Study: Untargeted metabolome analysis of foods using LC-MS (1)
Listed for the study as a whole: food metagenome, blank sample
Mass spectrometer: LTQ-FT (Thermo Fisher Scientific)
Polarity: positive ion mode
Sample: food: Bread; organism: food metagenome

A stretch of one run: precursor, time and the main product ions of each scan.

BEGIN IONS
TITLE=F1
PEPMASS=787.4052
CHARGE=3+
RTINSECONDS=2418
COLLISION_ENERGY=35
1920.9337 3
1935.0115 100
1948.7435 6
1950.9728 2
1957.3929 3
1966.2878 4
1973.5912 4
1979.1165 28
1999.5608 5
END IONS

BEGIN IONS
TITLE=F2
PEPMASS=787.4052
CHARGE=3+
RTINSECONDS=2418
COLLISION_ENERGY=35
743.8372 6
758.9359 6
1850.0577 6
1882.0051 15
1903.8947 9
1928.4948 12
1943.0265 16
1944.2897 35
1950.2059 7
1970.5330 9
1979.4550 29
1990.8669 40
1996.4651 7
1997.8771 100
END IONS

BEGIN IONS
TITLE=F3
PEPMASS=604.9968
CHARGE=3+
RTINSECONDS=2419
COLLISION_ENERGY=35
292.1956 6
545.0693 2
578.6229 3
593.6727 22
628.1830 2
733.2000 9
761.7458 100
762.5945 19
763.6626 3
817.5726 2
825.8960 2
END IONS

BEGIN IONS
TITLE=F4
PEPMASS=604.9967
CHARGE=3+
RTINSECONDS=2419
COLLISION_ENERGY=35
292.1604 6
578.6376 5
593.5881 25
732.9648 5
733.5857 3
761.7347 100
762.7922 5
817.1887 3
END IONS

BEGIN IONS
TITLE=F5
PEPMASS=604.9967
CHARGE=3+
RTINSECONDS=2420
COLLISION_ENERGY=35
275.1399 2
292.0254 8
578.7581 5
593.7314 30
733.2690 10
734.2112 2
761.7753 100
762.7181 26
817.3260 4
END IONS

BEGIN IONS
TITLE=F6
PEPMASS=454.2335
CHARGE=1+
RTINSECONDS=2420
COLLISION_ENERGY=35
146.9355 12
204.0443 100
221.1376 7
234.1573 13
275.3443 16
290.3637 7
292.2287 56
308.2338 38
318.3176 7
436.4113 28
437.3977 41
END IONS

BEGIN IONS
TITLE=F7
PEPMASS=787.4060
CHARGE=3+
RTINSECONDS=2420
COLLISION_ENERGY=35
751.9368 100
757.9713 57
769.4119 16
923.3094 11
1855.5530 23
1913.1393 56
1944.1202 19
1945.5624 59
1958.5768 11
1972.8688 42
1974.3865 60
1976.8380 18
1977.8854 24
1986.5997 15
END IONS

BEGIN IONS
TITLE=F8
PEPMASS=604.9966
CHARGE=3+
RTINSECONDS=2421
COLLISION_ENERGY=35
275.0957 2
292.1299 6
578.5419 5
593.7340 21
733.2956 8
761.7638 100
762.6883 11
763.5449 3
817.6997 4
END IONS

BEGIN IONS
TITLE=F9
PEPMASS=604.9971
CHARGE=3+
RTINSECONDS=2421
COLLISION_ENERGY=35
275.1562 2
292.0594 4
578.3707 3
593.6671 18
733.2161 9
761.7558 100
763.1584 2
END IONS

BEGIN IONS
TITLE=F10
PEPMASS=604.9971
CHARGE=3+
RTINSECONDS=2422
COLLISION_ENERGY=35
275.0529 2
292.0868 7
544.8840 2
578.5860 6
593.7360 29
594.6516 3
628.2222 2
733.2113 10
761.7907 100
762.7070 30
764.0604 2
817.2302 3
END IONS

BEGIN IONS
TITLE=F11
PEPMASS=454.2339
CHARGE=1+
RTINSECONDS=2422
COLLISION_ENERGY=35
146.9762 9
204.1346 100
220.2519 2
221.1052 4
234.1705 6
275.3366 19
290.3352 5
292.3100 54
308.2926 35
318.2887 4
379.7357 2
413.2718 2
436.3101 32
437.3841 48
END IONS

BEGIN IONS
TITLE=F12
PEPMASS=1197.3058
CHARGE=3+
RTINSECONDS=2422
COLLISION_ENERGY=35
1083.5205 25
1159.0349 26
1253.6293 28
1923.3807 17
1924.0735 36
1936.8717 82
1937.6693 84
1948.0707 17
1963.7845 33
1987.2389 100
1994.6149 54
1997.5646 23
1998.3967 47
1999.7980 24
END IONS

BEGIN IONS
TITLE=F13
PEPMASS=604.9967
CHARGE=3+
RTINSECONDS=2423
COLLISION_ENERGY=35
275.1318 5
292.0773 14
578.4695 4
579.1659 3
593.7860 51
628.2854 3
732.9945 9
733.7755 10
761.5646 99
762.2253 100
763.0954 13
816.9664 3
817.8195 3
825.7094 3
END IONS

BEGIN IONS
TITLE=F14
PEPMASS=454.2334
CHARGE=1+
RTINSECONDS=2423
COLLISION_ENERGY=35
146.8951 8
204.0325 100
205.0479 2
221.1476 6
234.1736 9
275.2113 12
290.1575 5
292.2803 62
308.2740 41
318.3478 5
436.3246 19
437.3804 43
END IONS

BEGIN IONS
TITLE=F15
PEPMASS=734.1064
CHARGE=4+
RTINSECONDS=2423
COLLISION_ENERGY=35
669.4898 10
723.4695 2
892.2664 100
1922.6261 5
1981.4100 3
END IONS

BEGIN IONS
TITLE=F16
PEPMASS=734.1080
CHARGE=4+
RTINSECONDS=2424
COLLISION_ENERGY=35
669.4630 9
892.2017 100
1821.9567 3
1924.9039 2
1926.5067 4
END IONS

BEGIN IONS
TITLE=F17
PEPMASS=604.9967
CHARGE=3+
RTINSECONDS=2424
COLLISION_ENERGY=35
275.0304 3
292.1183 7
578.6454 5
593.4395 13
594.0452 16
733.2433 9
734.2780 3
761.7546 100
762.5721 20
763.1832 10
817.1817 3
END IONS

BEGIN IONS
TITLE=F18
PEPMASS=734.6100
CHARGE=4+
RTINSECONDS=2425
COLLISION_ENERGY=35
669.4824 12
892.2678 100
1939.7899 2
END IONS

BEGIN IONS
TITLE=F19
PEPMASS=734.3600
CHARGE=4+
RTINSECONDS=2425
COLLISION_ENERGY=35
669.4592 10
892.1621 100
1760.0138 2
1928.6262 3
1996.0081 4
END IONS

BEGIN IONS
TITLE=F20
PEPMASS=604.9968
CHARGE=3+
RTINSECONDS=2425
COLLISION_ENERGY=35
275.0222 2
292.1024 8
578.4851 4
593.5911 19
594.2630 10
628.0665 2
733.2296 7
761.7598 100
762.7989 29
817.2902 3
END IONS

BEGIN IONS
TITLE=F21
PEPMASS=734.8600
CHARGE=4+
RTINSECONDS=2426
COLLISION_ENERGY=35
669.3578 10
669.9645 5
891.7723 12
892.4048 100
893.4011 6
1911.6183 2
1957.5858 4
END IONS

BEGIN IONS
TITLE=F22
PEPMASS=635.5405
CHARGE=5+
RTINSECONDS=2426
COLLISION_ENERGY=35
429.8364 7
571.3731 48
572.4628 11
613.3731 16
623.6951 7
626.4824 15
652.0298 96
690.2982 10
730.6600 8
732.9488 7
737.5447 100
783.6319 8
792.8430 71
1949.6713 10
END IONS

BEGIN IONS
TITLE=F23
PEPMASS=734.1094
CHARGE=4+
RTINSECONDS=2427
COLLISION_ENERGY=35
669.3519 11
892.1430 100
941.1840 3
1923.9095 3
1979.0424 3
1986.5155 2
END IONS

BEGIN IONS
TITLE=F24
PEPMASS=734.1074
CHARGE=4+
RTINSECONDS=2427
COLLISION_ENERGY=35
669.4127 10
892.2673 100
1965.8883 3
1990.7551 3
END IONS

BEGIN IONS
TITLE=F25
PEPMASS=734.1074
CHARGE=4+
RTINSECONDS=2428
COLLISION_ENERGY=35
669.3052 16
705.3391 3
715.1181 3
715.9667 3
721.3286 3
892.0550 100
892.7881 4
894.7849 3
1905.2390 6
1946.8163 2
1959.3660 12
1966.5841 6
1972.8396 3
1986.9972 8
END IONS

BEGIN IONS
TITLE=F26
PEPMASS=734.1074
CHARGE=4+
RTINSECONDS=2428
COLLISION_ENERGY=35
669.5593 12
892.3929 100
1946.8113 5
1988.7223 7
1996.6088 2
1997.5768 3
END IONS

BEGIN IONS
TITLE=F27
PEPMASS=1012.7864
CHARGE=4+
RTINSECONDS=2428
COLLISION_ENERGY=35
822.3331 8
1836.6740 17
1871.7103 11
1914.8121 11
1958.2257 100
1959.1809 44
1962.6388 11
1965.3114 86
1966.2639 15
1969.3446 9
1977.8429 11
1984.8782 61
1998.2570 15
1999.8451 70
END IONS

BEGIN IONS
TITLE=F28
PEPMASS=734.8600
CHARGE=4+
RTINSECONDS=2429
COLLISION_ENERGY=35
669.3082 15
669.9515 13
721.0151 2
892.1132 100
892.7507 71
942.1061 2
1947.4215 3
1985.5197 5
1997.8297 4
END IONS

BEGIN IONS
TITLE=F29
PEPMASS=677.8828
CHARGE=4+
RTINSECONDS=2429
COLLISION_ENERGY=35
628.8605 34
639.8154 37
640.5324 40
646.5821 59
651.3350 29
659.8738 28
746.6342 27
773.4853 28
778.6414 32
813.9919 30
852.7545 100
853.5678 56
865.7339 96
1996.6168 27
END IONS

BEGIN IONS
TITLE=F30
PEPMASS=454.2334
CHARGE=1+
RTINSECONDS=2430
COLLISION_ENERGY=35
146.9073 16
204.0504 100
205.1176 13
234.1424 10
275.1809 18
290.2347 7
291.3211 4
292.2466 57
293.2637 10
308.2371 40
309.3492 9
436.3318 18
437.3737 43
438.3535 12
END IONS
